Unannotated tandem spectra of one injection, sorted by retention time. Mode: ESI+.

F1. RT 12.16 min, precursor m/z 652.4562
226.9493 : 10, 236.1469 : 8, 317.2095 : 5, 383.1363 : 33, 439.2019 : 60,
440.2032 : 20, 441.2110 : 7, 495.2654 : 100, 496.2675 : 26, 520.3760 : 5,
551.3288 : 33, 552.3280 : 17, 553.3328 : 6, 553.5481 : 5, 607.3901 : 90,
607.4500 : 9, 608.3957 : 47, 609.4080 : 26, 649.4688 : 7, 649.5029 : 7,
650.4567 : 10, 652.4485 : 83

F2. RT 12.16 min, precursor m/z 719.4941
118.1230 : 11, 197.9744 : 11, 299.2068 : 11, 320.2190 : 10, 362.9286 : 12,
408.2347 : 12, 446.3371 : 10, 447.9012 : 13, 487.2380 : 12, 574.8868 : 11,
679.3450 : 11, 704.2137 : 11, 707.0051 : 13, 715.4386 : 11, 715.5007 : 16,
716.1791 : 12, 716.5005 : 12, 717.4625 : 13, 717.4814 : 16, 717.5239 : 37,
717.6225 : 13, 719.4874 : 100

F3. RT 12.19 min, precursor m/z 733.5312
144.1038 : 10, 226.9508 : 10, 233.1145 : 6, 236.1492 : 8, 347.1490 : 12,
419.2787 : 12, 419.3224 : 6, 420.2761 : 6, 430.9122 : 6, 446.3497 : 14,
494.3470 : 9, 495.3633 : 6, 496.3697 : 6, 498.9007 : 6, 603.3857 : 77,
604.3848 : 30, 605.4042 : 9, 662.4331 : 6, 664.4661 : 5, 715.5027 : 9,
730.8074 : 6, 733.5220 : 100

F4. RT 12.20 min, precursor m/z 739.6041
158.9638 : 21, 226.9503 : 24, 235.9609 : 8, 362.9218 : 8, 430.9204 : 12,
441.3493 : 21, 442.3514 : 15, 457.3365 : 11, 460.9536 : 8, 469.9254 : 14,
487.3038 : 9, 504.2401 : 7, 604.3967 : 8, 605.3785 : 16, 721.4952 : 9,
724.5267 : 10, 735.5060 : 9, 735.5979 : 40, 736.5931 : 24, 737.4457 : 10,
737.5754 : 8, 739.5934 : 100

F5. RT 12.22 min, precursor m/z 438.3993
74.0575 : 6, 98.0596 : 9, 110.0615 : 6, 112.0729 : 6, 115.0570 : 7,
183.0638 : 7, 194.9815 : 6, 235.2399 : 6, 305.9930 : 6, 321.1748 : 6,
322.3672 : 8, 368.9868 : 6, 371.1745 : 7, 376.3676 : 6, 377.3526 : 6,
380.3897 : 5, 392.3777 : 6, 404.2282 : 7, 407.3715 : 6, 410.3938 : 6,
436.3052 : 6, 438.3961 : 100

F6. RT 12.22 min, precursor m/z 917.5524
130.1452 : 10, 175.1456 : 9, 177.0895 : 10, 203.0341 : 9, 226.9522 : 26,
267.1099 : 11, 423.2292 : 10, 430.9170 : 9, 495.5650 : 18, 503.2436 : 19,
504.2554 : 9, 537.2545 : 17, 565.2528 : 10, 589.2736 : 9, 631.4999 : 10,
702.8608 : 11, 842.9960 : 9, 873.5510 : 14, 875.5483 : 11, 901.5543 : 18,
914.6848 : 10, 917.5487 : 100

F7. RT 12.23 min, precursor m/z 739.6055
158.9680 : 29, 190.1265 : 19, 226.9496 : 48, 238.1611 : 19, 246.1544 : 23,
265.9579 : 23, 294.9379 : 39, 341.2036 : 19, 367.1998 : 20, 380.3107 : 21,
381.3231 : 29, 430.9112 : 37, 441.3423 : 60, 457.3465 : 40, 469.9244 : 42,
697.4974 : 21, 723.5132 : 21, 735.5936 : 90, 736.6013 : 50, 736.6780 : 28,
737.5035 : 100, 737.5770 : 78

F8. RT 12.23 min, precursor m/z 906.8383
177.1107 : 22, 226.9518 : 79, 245.1001 : 21, 277.2196 : 25, 283.2693 : 24,
294.9359 : 30, 362.9298 : 100, 430.9117 : 33, 439.4022 : 24, 488.4204 : 24,
494.5648 : 44, 522.5980 : 22, 578.4725 : 22, 607.2544 : 25, 608.2562 : 43,
655.4697 : 23, 770.8466 : 82, 837.4705 : 23, 903.5698 : 71, 903.6808 : 40,
904.5775 : 74, 904.7173 : 27

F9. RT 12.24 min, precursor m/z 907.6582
226.9502 : 12, 283.2628 : 3, 294.9432 : 2, 362.9286 : 4, 430.9065 : 4,
480.3825 : 2, 494.5663 : 2, 498.9007 : 4, 566.8818 : 2, 607.2402 : 2,
634.8816 : 7, 636.8758 : 2, 702.8654 : 4, 770.8597 : 4, 837.4775 : 3,
903.5657 : 6, 903.6912 : 4, 904.5615 : 5, 904.6676 : 2, 905.5692 : 3,
905.6572 : 2, 907.6500 : 100

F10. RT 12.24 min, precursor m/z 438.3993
98.0695 : 8, 254.7272 : 14, 273.0988 : 9, 305.1545 : 8, 308.2566 : 10,
317.1605 : 8, 351.3476 : 19, 360.3715 : 9, 373.2271 : 10, 376.3541 : 11,
377.3603 : 10, 379.3811 : 11, 396.9704 : 9, 398.3278 : 12, 399.1703 : 8,
402.7570 : 9, 406.3616 : 16, 435.2568 : 9, 435.3495 : 9, 435.9297 : 10,
436.2464 : 9, 438.3946 : 100

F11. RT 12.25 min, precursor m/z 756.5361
158.9642 : 10, 173.1338 : 10, 175.1666 : 13, 226.9457 : 13, 248.0596 : 10,
306.1810 : 11, 345.2022 : 13, 362.9323 : 12, 421.2906 : 12, 585.8387 : 9,
587.3527 : 16, 605.3882 : 10, 631.4120 : 22, 653.5057 : 20, 667.4933 : 23,
668.4874 : 15, 680.5140 : 10, 716.5829 : 9, 753.5347 : 10, 753.7994 : 10,
754.5625 : 36, 756.5249 : 100

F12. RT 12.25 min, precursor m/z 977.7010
226.9518 : 42, 233.1779 : 7, 258.1054 : 6, 362.9207 : 15, 430.9163 : 10,
539.2209 : 6, 566.8933 : 10, 574.4442 : 6, 636.5363 : 6, 637.4504 : 6,
702.8577 : 6, 719.4374 : 9, 724.4920 : 6, 745.6110 : 7, 770.8713 : 6,
838.8309 : 8, 843.7126 : 6, 908.6566 : 8, 974.7183 : 9, 974.9781 : 6,
975.6870 : 7, 977.6938 : 100

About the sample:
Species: Cyanobacteria
Instrument: maXis
Preparation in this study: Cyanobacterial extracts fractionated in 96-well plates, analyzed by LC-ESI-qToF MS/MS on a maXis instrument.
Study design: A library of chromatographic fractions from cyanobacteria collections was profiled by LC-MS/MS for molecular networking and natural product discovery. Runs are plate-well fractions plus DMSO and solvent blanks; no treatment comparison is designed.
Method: LC-ESI-qToF MS/MS, maXis
Dataset: Cyanobacteria
Accession: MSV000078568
